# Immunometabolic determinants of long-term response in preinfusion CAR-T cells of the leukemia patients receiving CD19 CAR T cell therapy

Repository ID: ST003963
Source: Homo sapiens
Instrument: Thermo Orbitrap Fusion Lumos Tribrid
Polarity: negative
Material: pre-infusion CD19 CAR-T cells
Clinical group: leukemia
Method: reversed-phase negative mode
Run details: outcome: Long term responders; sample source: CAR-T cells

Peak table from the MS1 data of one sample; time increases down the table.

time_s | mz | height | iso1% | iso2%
706 | 587.0168 | 1.4e5 | - | -
706 | 238.9812 | 1.4e5 | - | -
706 | 305.0239 | 1.2e5 | - | -
706 | 327.0087 | 9.9e4 | - | -
706 | 310.9794 | 9.2e4 | - | -
706 | 389.0248 | 9.2e4 | - | -
706 | 311.0144 | 8.6e4 | - | -
706 | 561.0399 | 7.3e4 | - | -
706 | 140.9968 | 6.8e4 | - | -
706 | 401.0241 | 6.6e4 | - | -
707 | 458.9915 | 2.5e5 | - | -
707 | 395.0152 | 2.0e5 | - | -
707 | 381.0194 | 2.0e5 | - | -
707 | 266.9895 | 1.9e5 | - | -
707 | 210.9861 | 1.9e5 | - | -
707 | 222.9844 | 1.8e5 | - | -
707 | 305.0038 | 1.8e5 | - | -
707 | 355.0024 | 1.8e5 | - | -
707 | 443.0161 | 1.5e5 | - | -
707 | 497.0256 | 1.4e5 | - | -
707 | 267.0071 | 1.4e5 | - | -
707 | 495.0296 | 1.3e5 | - | -
707 | 598.9979 | 1.2e5 | - | -
707 | 126.9052 | 1.1e5 | - | -
707 | 451.0404 | 1.0e5 | - | -
707 | 561.0203 | 1.0e5 | - | -
707 | 377.0239 | 8.8e4 | - | -
707 | 369.0170 | 8.3e4 | - | -
707 | 274.9960 | 3.4e5 | - | -
707 | 399.0096 | 2.8e5 | - | -
707 | 161.0109 | 2.6e5 | - | -
707 | 355.0207 | 2.5e5 | - | -
707 | 186.9830 | 2.3e5 | - | -
707 | 346.9970 | 2.1e5 | - | -
707 | 250.9789 | 2.0e5 | - | -
707 | 281.0045 | 1.8e5 | - | -
707 | 364.9885 | 1.8e5 | - | -
707 | 519.0284 | 1.8e5 | - | -
707 | 362.9917 | 1.7e5 | - | -
707 | 525.0015 | 1.7e5 | - | -
707 | 238.9952 | 1.6e5 | - | -
707 | 613.0145 | 1.5e5 | - | -
707 | 441.0195 | 1.5e5 | - | -
707 | 345.0170 | 1.4e5 | - | -
707 | 589.0153 | 1.4e5 | - | -
707 | 347.0146 | 1.4e5 | - | -
707 | 435.0278 | 1.3e5 | - | -
707 | 557.0272 | 1.2e5 | - | -
707 | 501.0202 | 1.2e5 | - | -
707 | 159.0076 | 1.1e5 | - | -
707 | 509.0260 | 9.7e4 | - | -
707 | 391.0206 | 8.6e4 | - | -
707 | 312.9767 | 8.2e4 | - | -
707 | 369.0367 | 7.9e4 | - | -
708 | 351.0092 | 3.3e5 | - | -
708 | 336.9935 | 3.0e5 | - | -
708 | 367.0035 | 2.8e5 | - | -
708 | 209.0037 | 2.8e5 | - | -
708 | 298.9960 | 2.5e5 | - | -
708 | 241.0109 | 2.4e5 | - | -
708 | 446.9920 | 2.2e5 | - | -
708 | 342.9850 | 2.2e5 | - | -
708 | 397.0123 | 2.1e5 | - | -
708 | 447.0099 | 2.0e5 | - | -
708 | 272.9980 | 2.0e5 | - | -
708 | 411.0100 | 2.0e5 | - | -
708 | 371.0156 | 2.0e5 | - | -
708 | 437.0071 | 1.9e5 | - | -
708 | 425.0067 | 1.8e5 | - | -
708 | 494.9924 | 1.7e5 | - | -
708 | 272.9810 | 1.7e5 | - | -
708 | 284.9813 | 1.6e5 | - | -
708 | 535.0239 | 1.6e5 | - | -
708 | 479.0167 | 1.6e5 | - | -
708 | 269.0043 | 1.5e5 | - | -
708 | 469.0311 | 1.5e5 | - | -
708 | 197.0042 | 1.5e5 | - | -
708 | 271.0014 | 1.4e5 | - | -
708 | 210.9994 | 1.2e5 | - | -
708 | 132.9910 | 1.2e5 | - | -
708 | 212.9808 | 1.2e5 | - | -
708 | 566.9908 | 1.2e5 | - | -
708 | 278.9738 | 3.6e5 | - | -
708 | 417.0008 | 3.4e5 | - | -
708 | 316.9873 | 3.3e5 | - | -
708 | 374.9910 | 3.3e5 | - | -
708 | 260.9831 | 3.2e5 | - | -
708 | 449.0073 | 3.0e5 | - | -
708 | 433.0127 | 3.0e5 | - | -
708 | 382.9972 | 2.8e5 | - | -
708 | 220.9848 | 2.8e5 | - | -
708 | 331.0025 | 2.8e5 | - | -
708 | 432.9946 | 2.7e5 | - | -
708 | 286.9962 | 2.7e5 | - | -
708 | 246.9839 | 2.6e5 | - | -
708 | 234.9841 | 2.6e5 | - | -
708 | 463.0040 | 2.5e5 | - | -
708 | 501.0009 | 2.5e5 | - | -
708 | 490.9978 | 2.4e5 | - | -
708 | 278.9895 | 2.4e5 | - | -
708 | 292.9877 | 2.4e5 | - | -
708 | 214.9940 | 2.3e5 | - | -
708 | 354.9848 | 2.3e5 | - | -
708 | 317.0060 | 2.3e5 | - | -
708 | 400.9882 | 2.2e5 | - | -
708 | 201.0003 | 2.2e5 | - | -
708 | 161.9140 | 2.2e5 | - | -
708 | 314.9910 | 2.1e5 | - | -
708 | 405.0006 | 2.1e5 | - | -
708 | 417.0183 | 2.1e5 | - | -
708 | 537.0196 | 2.1e5 | - | -
708 | 550.9981 | 2.0e5 | - | -
708 | 152.9972 | 2.0e5 | - | -
708 | 315.0087 | 2.0e5 | - | -
708 | 507.0105 | 2.0e5 | - | -
708 | 413.0256 | 1.9e5 | - | -
708 | 375.0087 | 1.9e5 | - | -
708 | 301.0113 | 1.9e5 | - | -
708 | 511.0042 | 1.9e5 | - | -
708 | 248.9968 | 1.8e5 | - | -
708 | 387.0271 | 1.8e5 | - | -
708 | 457.0134 | 1.8e5 | - | -
708 | 158.9878 | 1.7e5 | - | -
708 | 289.0115 | 1.6e5 | - | -
708 | 135.9712 | 1.6e5 | - | -
708 | 502.9983 | 1.5e5 | - | -
708 | 528.9948 | 1.5e5 | - | -
708 | 334.9781 | 1.4e5 | - | -
708 | 575.0178 | 1.4e5 | - | -
708 | 595.0242 | 1.4e5 | - | -
708 | 475.0231 | 1.4e5 | - | -
708 | 212.9975 | 1.3e5 | - | -
708 | 174.9996 | 1.3e5 | - | -
708 | 173.0038 | 1.3e5 | - | -
708 | 293.0048 | 1.3e5 | - | -
708 | 255.0061 | 1.3e5 | - | -
708 | 335.0148 | 1.3e5 | - | -
708 | 449.0245 | 1.3e5 | - | -
708 | 579.0112 | 1.2e5 | - | -
708 | 473.0259 | 1.2e5 | - | -
708 | 567.0307 | 1.0e5 | - | -
708 | 544.9885 | 9.7e4 | - | -
708 | 471.0283 | 9.5e4 | - | -
708 | 442.9802 | 8.3e4 | - | -
709 | 401.0062 | 3.4e5 | - | -
709 | 236.9799 | 3.4e5 | - | -
709 | 348.9936 | 3.4e5 | - | -
709 | 410.1629 | 3.3e5 | - | -
709 | 376.9878 | 3.3e5 | - | -
709 | 455.0155 | 3.3e5 | - | -
709 | 334.9969 | 3.1e5 | - | -
709 | 398.9911 | 3.1e5 | - | -
709 | 499.0047 | 3.0e5 | - | -
709 | 389.0064 | 2.9e5 | - | -
709 | 415.0037 | 2.8e5 | - | -
709 | 318.9838 | 2.7e5 | - | -
709 | 421.0131 | 2.7e5 | - | -
709 | 283.0016 | 2.7e5 | - | -
709 | 431.0163 | 2.7e5 | - | -
709 | 304.9872 | 2.7e5 | - | -
709 | 485.0071 | 2.6e5 | - | -
709 | 401.8994 | 2.6e5 | - | -
709 | 466.9980 | 2.6e5 | - | -
709 | 360.9935 | 2.6e5 | - | -
709 | 471.0102 | 2.5e5 | - | -
709 | 434.9915 | 2.5e5 | - | -
709 | 445.0130 | 2.5e5 | - | -
709 | 442.9975 | 2.5e5 | - | -
709 | 410.9915 | 2.4e5 | - | -
709 | 343.0023 | 2.4e5 | - | -
709 | 420.9945 | 2.4e5 | - | -
709 | 118.0049 | 2.4e5 | - | -
709 | 533.0073 | 2.4e5 | - | -
709 | 495.0102 | 2.4e5 | - | -
709 | 333.0182 | 2.3e5 | - | -
709 | 363.0087 | 2.3e5 | - | -
709 | 353.0053 | 2.2e5 | - | -
709 | 378.9846 | 2.2e5 | - | -
709 | 328.9873 | 2.2e5 | - | -
709 | 394.9976 | 2.2e5 | - | -
709 | 475.0039 | 2.2e5 | - | -
709 | 379.0029 | 2.1e5 | - | -
709 | 224.9962 | 2.1e5 | - | -
709 | 453.0006 | 2.1e5 | - | -
709 | 516.9951 | 2.0e5 | - | -
709 | 463.0230 | 2.0e5 | - | -
709 | 385.0120 | 2.0e5 | - | -
709 | 349.0129 | 2.0e5 | - | -
709 | 414.9859 | 1.9e5 | - | -
709 | 254.9877 | 1.8e5 | - | -
709 | 322.9953 | 1.8e5 | - | -
709 | 559.0048 | 1.8e5 | - | -
709 | 377.0060 | 1.8e5 | - | -
709 | 547.0048 | 1.7e5 | - | -
709 | 453.0195 | 1.7e5 | - | -
709 | 563.0176 | 1.7e5 | - | -
709 | 387.0091 | 1.7e5 | - | -
709 | 185.9117 | 1.7e5 | - | -
709 | 407.0154 | 1.7e5 | - | -
709 | 344.9996 | 1.7e5 | - | -
